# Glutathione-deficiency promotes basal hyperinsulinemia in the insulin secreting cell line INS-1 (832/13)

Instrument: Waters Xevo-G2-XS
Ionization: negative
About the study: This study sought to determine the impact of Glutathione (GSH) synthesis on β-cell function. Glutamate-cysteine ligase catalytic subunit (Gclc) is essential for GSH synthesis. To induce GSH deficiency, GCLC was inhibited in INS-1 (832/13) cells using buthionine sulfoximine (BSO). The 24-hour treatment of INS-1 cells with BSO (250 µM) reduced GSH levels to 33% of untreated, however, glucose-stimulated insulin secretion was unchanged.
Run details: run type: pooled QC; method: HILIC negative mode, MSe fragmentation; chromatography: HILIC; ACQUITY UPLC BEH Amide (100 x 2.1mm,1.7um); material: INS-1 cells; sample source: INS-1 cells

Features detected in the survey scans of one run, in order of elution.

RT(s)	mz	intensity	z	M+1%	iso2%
57	349.168	5.7e3	-	-	-
57	973.677	3.8e3	-	-	-
57	996.682	3.7e3	-	-	-
57	998.679	3.6e3	-	-	-
57	937.682	3.6e3	-	-	-
57	1000.701	3.6e3	-	-	-
57	933.637	3.4e3	-	-	-
57	395.243	2.6e3	-	-	-
58	204.123	2.3e4	-	-	-
58	271.225	1.1e4	-	-	-
58	956.642	3.8e3	-	-	-
58	117.927	3.4e3	-	-	-
58	459.323	2.9e3	-	-	-
60	185.011	2.6e4	-	-	-
60	361.117	5.1e3	-	-	-
61	706.466	2.8e3	-	-	-
62	96.958	1.1e4	-	-	-
62	849.576	7.0e4	-	-	-
62	810.464	3.1e4	-	-	-
62	848.565	2.6e4	-	-	-
62	735.494	1.4e4	-	-	-
62	397.331	8.1e3	1	30	-
62	268.739	4.7e3	-	-	-
62	141.090	3.2e3	-	-	-
62	436.282	3.0e3	-	-	-
62	428.323	2.9e3	-	-	-
63	250.112	4.5e4	-	-	-
63	129.090	3.1e4	-	-	-
63	270.208	7.8e3	-	-	-
63	269.246	7.5e3	-	-	-
63	704.518	6.6e3	-	-	-
63	915.594	4.4e3	-	-	-
63	684.458	3.9e3	-	-	-
63	365.264	3.6e3	-	-	-
63	180.030	2.3e3	-	-	-
64	904.608	1.9e4	-	-	-
64	248.583	1.4e4	-	-	-
64	909.638	3.8e3	-	-	-
64	1063.810	3.5e3	-	-	-
64	445.271	3.0e3	-	-	-
64	405.146	3.0e3	-	-	-
64	940.604	2.8e3	-	-	-
64	978.691	2.7e3	-	-	-
64	943.621	2.5e3	-	-	-
65	916.609	7.5e3	1	56	-
65	232.925	6.9e3	-	-	-
65	903.598	5.3e3	-	-	-
65	901.583	4.9e3	-	-	-
65	1092.859	2.6e3	-	-	-
66	221.153	4.3e4	1	14	-
66	140.985	3.8e4	-	-	-
66	185.118	9.6e3	-	-	-
66	417.211	5.0e3	-	-	-
66	258.036	2.2e3	-	-	-
67	200.001	2.2e4	-	-	-
67	834.563	8.5e3	-	-	-
67	783.562	5.0e3	-	-	-
67	266.739	4.9e3	-	-	-
67	930.619	3.8e3	-	-	-
67	911.495	2.9e3	-	-	-
67	367.220	2.4e3	-	-	-
68	888.503	3.0e4	1	41	-
68	886.492	2.7e4	1	43	-
68	862.483	2.3e4	-	-	-
68	860.480	2.1e4	1	41	-
68	808.576	1.2e4	1	48	-
68	912.507	1.0e4	1	48	81
68	784.438	7.0e3	-	-	-
68	944.631	3.4e3	-	-	-
68	226.052	2.3e3	-	-	-
69	309.170	1.5e4	-	-	-
69	571.276	7.7e3	-	-	-
69	327.182	5.8e3	-	-	-
69	257.237	3.5e3	-	-	-
69	217.106	2.6e3	-	-	-
69	861.604	2.4e3	-	-	-
71	194.012	3.3e4	1	7	-
71	243.122	4.3e3	-	-	-
72	165.054	1.5e4	-	-	-
72	273.066	8.4e3	-	-	-
72	440.196	3.7e3	-	-	-
72	1090.852	3.7e3	-	-	-
72	166.060	3.5e3	-	-	-
72	659.460	3.0e3	-	-	-
72	281.096	2.9e3	-	-	-
72	225.111	2.5e3	-	-	-
73	115.076	4.2e4	-	-	-
73	847.599	2.4e4	-	-	-
73	412.164	1.6e4	-	-	-
73	810.561	1.5e4	-	-	-
73	897.635	1.4e4	-	-	-
73	593.171	1.1e4	1	29	-
73	923.646	1.0e4	-	-	-
73	921.640	9.9e3	-	-	-
73	383.316	9.8e3	-	-	-
73	583.316	7.7e3	-	-	-
73	580.352	7.4e3	-	-	-
73	433.332	7.4e3	-	-	-
73	948.659	6.5e3	-	-	-
73	124.970	6.0e3	-	-	-
73	946.636	5.9e3	1	62	-
73	925.667	5.4e3	-	-	-
73	553.324	4.9e3	-	-	-
73	914.593	4.7e3	1	70	-
73	972.636	4.2e3	1	69	-
73	297.243	3.9e3	-	-	-
73	951.671	2.9e3	-	-	-
73	403.232	2.7e3	-	-	-
73	942.620	2.7e3	-	-	-
73	927.601	2.7e3	-	-	-
73	937.641	2.7e3	-	-	-
74	356.048	4.1e4	1	20	10
74	822.584	2.2e4	-	-	-
74	332.057	2.2e4	-	-	-
74	107.035	1.2e4	-	-	-
74	338.197	1.1e4	-	-	-
74	434.025	9.3e3	1	26	-
74	334.055	8.3e3	-	-	-
74	883.622	7.5e3	-	-	-
74	910.616	4.6e3	1	52	-
74	936.623	3.7e3	-	-	-
74	242.104	3.6e3	-	-	-
74	391.226	3.6e3	-	-	-
74	363.191	3.2e3	-	-	-
74	705.472	2.8e3	-	-	-
74	92.024	2.5e3	-	-	-
75	398.096	1.5e4	1	25	-
75	129.054	9.9e3	-	-	-
75	241.073	7.6e3	2	29	-
75	468.191	7.3e3	-	-	-
75	709.489	4.9e3	-	-	-
75	635.129	4.9e3	-	-	-
75	978.677	4.1e3	1	67	-
75	179.034	4.0e3	-	-	-
75	378.083	3.4e3	-	-	-
75	980.697	3.4e3	-	-	-
75	145.049	2.7e3	-	-	-
75	971.630	2.2e3	-	-	-
76	557.298	6.6e4	-	-	-
76	559.304	6.0e3	-	-	-
76	283.153	5.4e3	-	-	-
76	952.666	5.2e3	1	55	50
76	684.457	4.5e3	-	-	-
76	285.210	3.9e3	-	-	-
76	402.054	3.6e3	-	-	-
76	866.888	3.2e3	-	-	-
76	193.086	2.6e3	-	-	-
76	384.320	2.5e3	-	-	-
76	329.243	2.5e3	-	-	-
76	955.618	2.3e3	-	-	-
77	792.840	8.3e3	-	-	-
77	361.118	4.6e3	-	-	-
78	211.097	5.2e4	-	-	-
78	543.287	3.7e3	-	-	-
78	191.010	3.4e3	-	-	-
78	201.148	2.7e3	-	-	-
78	970.661	2.7e3	-	-	-
78	1091.850	2.4e3	-	-	-
79	167.106	2.5e4	1	13	-
79	871.612	2.2e4	1	53	-
79	862.563	1.8e4	1	53	-
79	797.582	1.5e4	-	-	-
79	79.956	1.1e4	-	-	-
79	948.607	5.1e3	1	60	-
79	177.091	4.3e3	-	-	-
79	992.670	3.9e3	-	-	-
79	549.329	3.8e3	-	-	-
79	147.028	3.3e3	-	-	-
79	899.594	3.2e3	-	-	-
79	1018.670	3.1e3	1	70	-
79	942.643	3.1e3	-	-	-
79	996.696	2.5e3	-	-	-
80	848.557	2.2e4	-	-	-
80	836.560	1.5e4	1	48	-
80	529.268	1.2e4	1	28	-
80	547.320	9.0e3	-	-	-
80	873.598	7.0e3	-	-	-
80	934.582	3.7e3	-	-	-
80	242.101	3.5e3	-	-	-
80	968.662	2.5e3	-	-	-
81	523.317	1.8e4	1	31	-
81	222.079	1.3e4	-	-	-
81	515.256	4.0e3	-	-	-
81	932.572	3.3e3	-	-	-
81	1020.689	2.4e3	-	-	-
81	403.269	2.4e3	-	-	-
82	840.868	1.7e4	-	-	-
82	746.791	4.4e3	-	-	-
82	1037.802	3.5e3	-	-	-
82	405.147	2.9e3	-	-	-
83	503.351	2.8e4	1	27	-
83	826.855	8.0e3	-	-	-
83	238.037	5.2e3	-	-	-
83	1066.842	2.9e3	-	-	-
83	931.614	2.4e3	-	-	-
84	501.335	2.9e4	1	31	-
84	923.603	4.4e3	-	-	-
84	499.316	3.6e3	-	-	-
84	899.603	3.4e3	-	-	-
84	273.933	2.5e3	-	-	-
